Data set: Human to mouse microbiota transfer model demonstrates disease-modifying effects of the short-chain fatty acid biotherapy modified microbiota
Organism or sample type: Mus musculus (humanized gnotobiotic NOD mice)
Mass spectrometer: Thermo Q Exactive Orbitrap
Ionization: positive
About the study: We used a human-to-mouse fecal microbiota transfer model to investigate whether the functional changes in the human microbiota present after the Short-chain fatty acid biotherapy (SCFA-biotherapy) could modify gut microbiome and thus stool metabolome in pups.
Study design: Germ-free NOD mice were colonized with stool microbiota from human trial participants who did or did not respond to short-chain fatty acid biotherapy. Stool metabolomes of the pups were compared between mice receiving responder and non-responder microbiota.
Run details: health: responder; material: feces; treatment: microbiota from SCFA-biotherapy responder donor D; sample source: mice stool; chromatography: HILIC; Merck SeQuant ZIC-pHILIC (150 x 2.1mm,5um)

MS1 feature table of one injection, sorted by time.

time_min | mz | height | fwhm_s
4.84 | 285.1826 | 1.2e6 | 19
4.84 | 244.1546 | 1.2e6 | 6
4.84 | 285.2066 | 1.1e6 | 12
4.84 | 181.0865 | 1.1e6 | 15
4.84 | 456.2836 | 1.1e6 | 5
4.84 | 259.1662 | 1.1e6 | 7
4.84 | 317.1729 | 1.1e6 | 9
4.84 | 348.1932 | 1.1e6 | 5
4.86 | 347.2437 | 4.7e6 | 6
4.86 | 410.1638 | 4.2e6 | 6
4.86 | 542.2715 | 4.1e6 | 8
4.86 | 227.1286 | 4.0e6 | 8
4.86 | 364.2704 | 4.0e6 | 7
4.86 | 334.1779 | 3.1e6 | 7
4.86 | 605.3418 | 3.1e6 | 5
4.86 | 336.1928 | 2.7e6 | 7
4.86 | 307.1907 | 2.3e6 | 23
4.86 | 587.3311 | 1.9e6 | 9
4.86 | 484.3028 | 1.7e6 | 5
4.86 | 289.1789 | 1.7e6 | 33
4.86 | 556.2998 | 1.7e6 | 8
4.86 | 328.1877 | 1.7e6 | 7
4.86 | 682.3654 | 1.6e6 | 5
4.86 | 409.2215 | 1.4e6 | 49
4.86 | 522.2475 | 1.4e6 | 7
4.86 | 433.2675 | 1.3e6 | 5
4.86 | 351.1923 | 1.3e6 | 9
4.86 | 273.1697 | 1.2e6 | 25
4.86 | 423.2235 | 1.2e6 | 12
4.86 | 265.1431 | 1.2e6 | 16
4.86 | 283.1662 | 1.2e6 | 49
4.86 | 433.1986 | 1.1e6 | 5
4.86 | 370.2243 | 1.1e6 | 26
4.86 | 413.3091 | 1.1e6 | 11
4.86 | 545.2893 | 1.1e6 | 5
4.86 | 397.2345 | 1.1e6 | 8
4.86 | 429.2457 | 1.1e6 | 5
4.86 | 424.2081 | 1.1e6 | 22
4.87 | 378.2492 | 5.4e6 | 8
4.87 | 326.1729 | 4.5e6 | 12
4.87 | 332.1826 | 4.1e6 | 10
4.87 | 359.2291 | 4.0e6 | 13
4.87 | 416.1706 | 3.1e6 | 15
4.87 | 325.2010 | 2.6e6 | 23
4.87 | 444.2596 | 2.5e6 | 14
4.87 | 479.2510 | 2.5e6 | 6
4.87 | 585.3174 | 2.3e6 | 9
4.87 | 366.2028 | 2.2e6 | 21
4.87 | 376.2323 | 1.7e6 | 9
4.87 | 403.2088 | 1.7e6 | 14
4.87 | 237.1490 | 1.7e6 | 19
4.87 | 245.1503 | 1.6e6 | 27
4.87 | 310.1772 | 1.4e6 | 14
4.87 | 318.1824 | 1.4e6 | 9
4.87 | 341.1952 | 1.3e6 | 8
4.87 | 305.1500 | 1.3e6 | 25
4.87 | 346.2335 | 1.3e6 | 10
4.87 | 416.2246 | 1.2e6 | 6
4.87 | 303.1357 | 1.2e6 | 16
4.87 | 342.1700 | 1.1e6 | 10
4.89 | 479.2144 | 2.3e6 | 18
4.89 | 452.2395 | 2.2e6 | 8
4.89 | 412.3060 | 2.1e6 | 8
4.89 | 337.1767 | 2.0e6 | 15
4.89 | 488.2642 | 2.0e6 | 11
4.89 | 389.1717 | 2.0e6 | 9
4.89 | 363.2380 | 1.9e6 | 11
4.89 | 518.2615 | 1.9e6 | 22
4.89 | 244.2018 | 1.6e6 | 10
4.89 | 299.1611 | 1.5e6 | 14
4.89 | 255.1596 | 1.5e6 | 11
4.89 | 354.2034 | 1.4e6 | 8
4.89 | 347.1611 | 1.4e6 | 11
4.89 | 235.1334 | 1.1e6 | 21
4.90 | 302.2089 | 4.5e6 | 9
4.90 | 355.1872 | 3.1e6 | 17
4.90 | 257.1502 | 3.0e6 | 18
4.90 | 318.2036 | 2.9e6 | 12
4.90 | 380.2181 | 2.0e6 | 13
4.90 | 444.2126 | 1.8e6 | 10
4.90 | 195.1386 | 1.8e6 | 15
4.90 | 453.2368 | 1.7e6 | 6
4.90 | 219.1384 | 1.7e6 | 14
4.90 | 504.2643 | 1.6e6 | 11
4.90 | 300.1806 | 1.6e6 | 15
4.90 | 271.1664 | 1.5e6 | 15
4.90 | 446.2239 | 1.4e6 | 8
4.90 | 409.1976 | 1.3e6 | 11
4.90 | 465.2353 | 1.2e6 | 14
4.90 | 301.1788 | 1.2e6 | 5
4.90 | 491.2464 | 1.2e6 | 23
4.90 | 307.1312 | 1.1e6 | 10
4.92 | 369.1655 | 3.5e6 | 10
4.92 | 442.3168 | 3.4e6 | 15
4.92 | 442.1655 | 2.5e6 | 11
4.92 | 380.2646 | 2.4e6 | 11
4.92 | 389.2021 | 2.3e6 | 13
4.92 | 328.1519 | 2.1e6 | 10
4.92 | 320.1618 | 2.1e6 | 17
4.92 | 275.1609 | 2.0e6 | 15
4.92 | 296.1618 | 1.9e6 | 23
4.92 | 365.1715 | 1.8e6 | 14
4.92 | 245.1388 | 1.6e6 | 18
4.92 | 423.1786 | 1.5e6 | 18
4.92 | 232.0975 | 1.4e6 | 15
4.92 | 331.1889 | 1.4e6 | 14
4.92 | 290.1969 | 1.4e6 | 15
4.92 | 505.2668 | 1.4e6 | 9
4.92 | 442.1981 | 1.4e6 | 6
4.92 | 267.1593 | 1.3e6 | 18
4.92 | 283.1534 | 1.3e6 | 16
4.92 | 431.2151 | 1.1e6 | 13
4.93 | 395.1814 | 4.3e6 | 15
4.93 | 209.1180 | 3.2e6 | 15
4.93 | 269.1510 | 3.0e6 | 20
4.93 | 204.1236 | 2.9e6 | 11
4.93 | 222.1130 | 2.3e6 | 17
4.93 | 322.1772 | 1.4e6 | 19
4.93 | 333.1451 | 1.3e6 | 15
4.93 | 381.1661 | 1.3e6 | 20
4.93 | 396.2134 | 1.2e6 | 27
4.93 | 287.1615 | 1.2e6 | 23
4.93 | 167.1071 | 1.1e6 | 52
4.95 | 239.1394 | 3.5e6 | 21
4.95 | 266.1388 | 2.5e6 | 19
4.95 | 303.1923 | 1.8e6 | 16
4.95 | 246.1239 | 1.8e6 | 17
4.95 | 225.1488 | 1.3e6 | 35
4.95 | 329.1516 | 1.3e6 | 15
4.95 | 450.1766 | 1.2e6 | 18
4.95 | 181.1228 | 1.1e6 | 97
4.95 | 273.1239 | 1.1e6 | 17
4.96 | 276.1811 | 3.1e6 | 25
4.96 | 318.1676 | 2.5e6 | 18
4.96 | 340.1878 | 1.8e6 | 15
4.96 | 337.1401 | 1.5e6 | 30
4.96 | 329.1146 | 1.2e6 | 21
4.96 | 417.1742 | 1.2e6 | 23
4.96 | 362.1932 | 1.1e6 | 12
4.98 | 295.1658 | 4.9e6 | 33
4.98 | 306.1351 | 2.5e6 | 29
4.98 | 395.3006 | 1.8e6 | 17
4.98 | 401.1424 | 1.8e6 | 15
4.98 | 435.2245 | 1.6e6 | 14
4.98 | 240.0694 | 1.4e6 | 11
4.98 | 277.1187 | 1.4e6 | 37
4.98 | 359.2026 | 1.4e6 | 24
4.98 | 293.1502 | 1.2e6 | 31
4.99 | 249.1268 | 2.6e6 | 15
4.99 | 363.1553 | 1.7e6 | 25
4.99 | 379.1518 | 1.3e6 | 28
4.99 | 247.1543 | 1.2e6 | 28
5.01 | 314.1726 | 1.7e6 | 19
5.01 | 245.1748 | 1.5e6 | 15
5.01 | 367.1508 | 1.2e6 | 35
5.01 | 366.1551 | 1.2e6 | 22
5.01 | 474.2462 | 1.2e6 | 15
5.02 | 323.1605 | 2.7e6 | 18
5.02 | 374.2384 | 2.4e6 | 15
5.02 | 325.1388 | 2.4e6 | 15
5.02 | 241.1438 | 1.7e6 | 27
5.02 | 312.1574 | 1.2e6 | 18
5.04 | 188.1286 | 4.5e6 | 22
5.04 | 190.1079 | 3.1e6 | 25
5.04 | 243.1341 | 3.1e6 | 23
5.04 | 339.1553 | 1.9e6 | 31
5.04 | 232.1548 | 1.7e6 | 23
5.04 | 330.2032 | 1.3e6 | 15
5.04 | 380.1805 | 1.2e6 | 26
5.04 | 334.1293 | 1.2e6 | 37
5.04 | 375.1886 | 1.2e6 | 14
5.04 | 224.1285 | 1.1e6 | 35
5.04 | 304.1523 | 1.1e6 | 26
5.05 | 100.0756 | 3.6e6 | 4
5.05 | 308.1454 | 2.8e6 | 20
5.05 | 288.1932 | 2.6e6 | 17
5.05 | 300.1569 | 1.4e6 | 27
5.05 | 345.2129 | 1.3e6 | 28
5.07 | 356.2882 | 2.8e6 | 21
5.07 | 408.2130 | 1.8e6 | 23
5.07 | 409.1650 | 1.5e6 | 22
5.07 | 443.3198 | 1.1e6 | 17
5.08 | 408.3115 | 5.1e6 | 22
5.08 | 658.1985 | 3.7e6 | 32
5.08 | 210.1130 | 3.0e6 | 37
5.08 | 304.2122 | 3.0e6 | 25
5.08 | 206.0849 | 2.5e6 | 16
5.08 | 237.1239 | 2.0e6 | 40
5.08 | 377.1709 | 2.0e6 | 25
5.08 | 341.1708 | 1.9e6 | 50
5.08 | 357.3005 | 1.9e6 | 21
5.08 | 362.1237 | 1.2e6 | 20
5.08 | 383.1926 | 1.1e6 | 14
5.10 | 261.1450 | 4.7e6 | 26
5.10 | 448.2207 | 2.0e6 | 33
5.10 | 277.1761 | 1.8e6 | 19
5.10 | 427.2195 | 1.8e6 | 22
5.10 | 314.1365 | 1.5e6 | 13
5.10 | 218.1586 | 1.4e6 | 22
5.10 | 394.1972 | 1.4e6 | 46
